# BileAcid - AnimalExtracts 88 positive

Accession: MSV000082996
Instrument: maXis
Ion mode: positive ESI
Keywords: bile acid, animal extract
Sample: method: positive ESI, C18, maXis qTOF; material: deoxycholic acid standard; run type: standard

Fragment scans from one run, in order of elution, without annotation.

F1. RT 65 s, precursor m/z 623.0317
287.9472 / 4
289.9437 / 6
329.9579 / 4
331.9548 / 8
351.9614 / 7
353.9552 / 5
393.9708 / 18
395.9669 / 4
413.9775 / 13
415.9721 / 14
455.9881 / 17
457.9841 / 6
475.9934 / 18
477.9897 / 36
540.0070 / 89
541.0089 / 11
558.0175 / 29
559.0190 / 4
623.0320 / 100

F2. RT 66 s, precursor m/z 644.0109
368.8333 / 4
389.8008 / 5
479.0038 / 4
540.0082 / 6
562.0186 / 5
582.0217 / 7
602.0203 / 43
603.0291 / 16
639.9551 / 5
640.9940 / 4
644.0098 / 100

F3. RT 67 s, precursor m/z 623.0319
269.9360 / 4
287.9480 / 4
289.9425 / 5
329.9582 / 4
331.9536 / 10
351.9594 / 7
353.9536 / 4
393.9704 / 17
395.9680 / 4
413.9774 / 13
415.9726 / 11
455.9871 / 15
457.9850 / 6
475.9936 / 18
477.9882 / 33
478.9867 / 4
540.0046 / 87
541.0059 / 10
558.0156 / 30
559.0174 / 4
623.0309 / 100

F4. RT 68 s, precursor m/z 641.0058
310.9771 / 5
336.9520 / 5
476.9757 / 5
540.0135 / 9
582.0221 / 6
602.0226 / 100
603.0300 / 11
641.0002 / 12

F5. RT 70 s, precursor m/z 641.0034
168.0042 / 6
296.9475 / 4
420.8026 / 4
455.9734 / 7
518.0035 / 6
582.0151 / 5
602.0255 / 100
603.0187 / 15
622.0233 / 5
641.0092 / 14

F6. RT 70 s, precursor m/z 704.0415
582.0328 / 8
602.0229 / 20
622.0331 / 7
644.0134 / 100
645.0173 / 18

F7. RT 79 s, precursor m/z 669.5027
381.0528 / 5
540.0080 / 16
558.0339 / 4
602.0206 / 13
622.0327 / 100
623.0364 / 24
624.0226 / 4
641.0230 / 10
648.9848 / 8

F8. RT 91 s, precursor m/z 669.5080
371.9996 / 6
582.0135 / 8
602.0214 / 18
603.0276 / 8
622.0287 / 100
623.0321 / 22
624.0447 / 5

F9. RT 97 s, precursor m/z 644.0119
456.0027 / 6
493.9437 / 4
497.9988 / 5
518.0076 / 4
540.0128 / 5
562.0111 / 5
582.0114 / 14
597.9689 / 6
602.0269 / 34
603.0336 / 14
639.9622 / 7
641.0182 / 5
644.0126 / 100

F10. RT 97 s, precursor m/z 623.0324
289.9445 / 5
331.9536 / 9
351.9603 / 7
353.9557 / 4
393.9715 / 18
413.9765 / 12
415.9716 / 12
455.9869 / 16
457.9860 / 5
475.9950 / 19
477.9898 / 33
540.0059 / 89
541.0098 / 11
558.0170 / 28
559.0193 / 4
623.0326 / 100

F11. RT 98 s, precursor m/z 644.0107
310.9360 / 4
333.9529 / 4
393.9779 / 5
539.9896 / 6
582.0290 / 9
601.9714 / 5
602.0264 / 55
603.0262 / 7
644.0117 / 100

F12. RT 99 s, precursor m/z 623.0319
289.9430 / 6
290.9284 / 4
331.9545 / 10
351.9613 / 8
353.9547 / 4
393.9709 / 18
413.9768 / 12
415.9723 / 14
455.9883 / 17
457.9854 / 6
475.9942 / 20
477.9893 / 34
478.9887 / 5
540.0060 / 91
541.0081 / 10
558.0162 / 30
623.0309 / 100

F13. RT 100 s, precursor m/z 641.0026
168.9611 / 4
397.8971 / 5
455.9868 / 4
539.9977 / 9
582.0056 / 9
602.0245 / 100
603.0219 / 13
622.0503 / 6
640.9957 / 7

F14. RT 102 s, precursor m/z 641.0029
457.9807 / 8
476.0045 / 6
582.0194 / 7
602.0206 / 100
603.0227 / 12
604.0233 / 12
619.9528 / 6
621.9617 / 7
640.9935 / 23

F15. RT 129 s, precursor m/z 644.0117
271.9491 / 5
455.9874 / 5
482.8566 / 5
518.0048 / 5
520.0044 / 4
538.0074 / 8
584.0140 / 6
602.0237 / 33
603.0345 / 13
637.9704 / 14
639.9713 / 9
644.0110 / 100

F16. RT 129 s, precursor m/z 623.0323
287.9468 / 4
289.9430 / 6
331.9558 / 10
351.9609 / 7
353.9574 / 4
393.9709 / 19
413.9773 / 11
415.9733 / 13
455.9881 / 19
457.9853 / 6
475.9949 / 21
477.9901 / 35
478.9857 / 5
540.0059 / 94
541.0109 / 11
558.0178 / 30
623.0320 / 100

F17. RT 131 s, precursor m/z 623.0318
289.9437 / 5
290.9276 / 4
331.9536 / 10
351.9590 / 8
353.9549 / 4
393.9709 / 16
413.9761 / 12
415.9722 / 11
455.9871 / 17
457.9847 / 6
475.9937 / 18
477.9891 / 36
478.9880 / 5
540.0057 / 91
541.0092 / 9
558.0163 / 28
623.0317 / 100

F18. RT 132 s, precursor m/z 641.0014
168.0008 / 5
186.9708 / 5
188.0149 / 5
414.8227 / 5
478.0128 / 5
513.7845 / 5
540.0029 / 7
559.0399 / 5
582.0158 / 8
602.0220 / 100
603.0278 / 23
637.9939 / 8
641.0054 / 8

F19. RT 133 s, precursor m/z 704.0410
128.0040 / 5
583.0300 / 5
602.0292 / 22
603.0197 / 5
644.0119 / 100
645.0151 / 11

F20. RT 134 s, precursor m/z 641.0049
455.9943 / 7
518.0074 / 9
540.0171 / 7
577.0765 / 5
594.7635 / 5
602.0248 / 100
603.0272 / 22
622.0117 / 6

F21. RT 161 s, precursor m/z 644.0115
287.9488 / 6
290.9356 / 4
292.9108 / 4
310.0096 / 4
310.9386 / 5
455.9897 / 7
482.8342 / 4
517.9965 / 8
540.0091 / 7
553.8975 / 4
562.0040 / 4
602.0302 / 49
603.0269 / 9
622.0330 / 6
637.9880 / 4
641.5302 / 4
644.0131 / 100

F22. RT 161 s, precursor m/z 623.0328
289.9435 / 7
331.9535 / 9
351.9616 / 7
353.9562 / 4
373.9641 / 4
393.9716 / 20
395.9671 / 4
413.9785 / 13
415.9742 / 13
455.9880 / 16
457.9840 / 6
475.9937 / 19
477.9894 / 36
540.0058 / 95
541.0081 / 11
558.0169 / 29
623.0315 / 100

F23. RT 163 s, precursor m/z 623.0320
289.9421 / 5
331.9542 / 10
351.9604 / 7
353.9540 / 5
393.9707 / 19
413.9758 / 13
415.9727 / 13
455.9872 / 17
457.9851 / 6
475.9945 / 19
477.9903 / 35
478.9898 / 4
540.0067 / 93
541.0069 / 11
558.0171 / 29
623.0329 / 100

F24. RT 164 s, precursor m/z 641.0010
290.9233 / 6
328.9941 / 5
395.0875 / 5
563.2503 / 4
582.0242 / 6
601.4410 / 4
602.0215 / 100
603.0230 / 9
604.0286 / 5
623.0298 / 5

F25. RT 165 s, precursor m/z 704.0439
387.0060 / 5
420.1131 / 4
529.7783 / 4
539.9898 / 4
562.8632 / 5
582.0101 / 6
602.0252 / 19
603.0302 / 5
644.0119 / 100
645.0210 / 16
659.9695 / 5
685.9545 / 5
685.9958 / 6

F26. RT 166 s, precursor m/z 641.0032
191.9534 / 5
349.0145 / 7
455.9860 / 9
540.0011 / 11
541.0103 / 5
542.0032 / 6
582.0176 / 5
602.0204 / 100
603.0250 / 17

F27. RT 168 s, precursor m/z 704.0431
348.0479 / 6
602.0278 / 25
622.0294 / 7
641.0197 / 5
644.0132 / 100
645.0197 / 20
646.0140 / 6
665.9649 / 7
686.9743 / 6

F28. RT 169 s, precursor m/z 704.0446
602.0248 / 17
622.0339 / 8
644.0110 / 100
645.0188 / 9
677.9715 / 4

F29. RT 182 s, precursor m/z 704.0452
186.0252 / 6
602.0256 / 26
603.0146 / 6
608.9938 / 5
622.0338 / 6
644.0146 / 100
645.0166 / 22
646.0281 / 8

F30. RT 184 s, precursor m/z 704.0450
174.0082 / 5
602.0275 / 19
644.0100 / 100
644.9741 / 4
645.0205 / 13
658.0076 / 6

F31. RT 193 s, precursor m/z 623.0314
269.9377 / 4
289.9436 / 6
290.9270 / 4
329.9565 / 4
331.9526 / 10
351.9595 / 7
353.9548 / 4
393.9702 / 19
395.9694 / 5
413.9774 / 14
415.9727 / 13
455.9867 / 18
457.9840 / 6
475.9936 / 20
477.9892 / 38
478.9876 / 4
540.0059 / 93
541.0090 / 11
558.0159 / 30
559.0183 / 4
623.0321 / 100

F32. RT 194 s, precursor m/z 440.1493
212.1187 / 4
227.0801 / 4
227.1171 / 8
229.0921 / 6
238.0875 / 6
240.0966 / 11
241.0949 / 14
255.1132 / 88
256.1149 / 18
266.0821 / 11
268.0863 / 16
283.1085 / 100
284.1131 / 24
408.1271 / 6

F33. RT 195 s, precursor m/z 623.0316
289.9443 / 6
331.9537 / 8
351.9587 / 7
353.9558 / 4
393.9703 / 18
413.9753 / 12
415.9727 / 12
455.9870 / 16
457.9832 / 6
475.9933 / 19
477.9892 / 35
478.9859 / 5
540.0054 / 94
541.0076 / 12
558.0150 / 31
623.0314 / 100

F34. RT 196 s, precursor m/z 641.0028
203.0159 / 5
265.9119 / 6
297.0287 / 6
331.9570 / 7
393.9700 / 7
495.8347 / 6
538.2757 / 5
540.0109 / 10
552.7197 / 5
562.0092 / 10
582.0193 / 7
602.0209 / 100
603.0295 / 17
641.0034 / 16

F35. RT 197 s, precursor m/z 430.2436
99.0451 / 5
102.0939 / 6
115.0380 / 6
159.0627 / 12
216.1225 / 100
217.1237 / 13
242.1406 / 10
430.2476 / 8

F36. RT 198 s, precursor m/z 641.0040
277.1783 / 5
315.9464 / 5
370.8619 / 5
404.8341 / 5
460.9721 / 5
500.8965 / 5
518.0137 / 7
519.0339 / 5
538.0187 / 7
582.0121 / 5
595.0113 / 6
602.0241 / 100
603.0257 / 18

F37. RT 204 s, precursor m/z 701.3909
163.0750 / 4
295.9185 / 4
448.9804 / 4
602.0275 / 9
644.0090 / 100
645.0112 / 12
701.3933 / 61

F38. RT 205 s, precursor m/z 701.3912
174.0403 / 5
330.0405 / 5
477.1277 / 4
602.0355 / 5
622.0356 / 7
644.0110 / 100
645.0107 / 11
701.3926 / 25

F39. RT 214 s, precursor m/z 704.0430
518.8848 / 6
591.1865 / 5
602.0164 / 16
644.0075 / 100
645.0134 / 12
685.9664 / 6

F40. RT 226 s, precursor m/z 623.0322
269.9377 / 4
289.9435 / 6
290.9289 / 4
329.9582 / 4
331.9542 / 13
351.9610 / 9
353.9566 / 5
373.9647 / 4
393.9709 / 24
413.9764 / 14
415.9743 / 14
455.9881 / 20
457.9831 / 6
475.9945 / 23
477.9904 / 37
478.9903 / 5
540.0069 / 100
541.0095 / 12
558.0175 / 31
623.0335 / 98
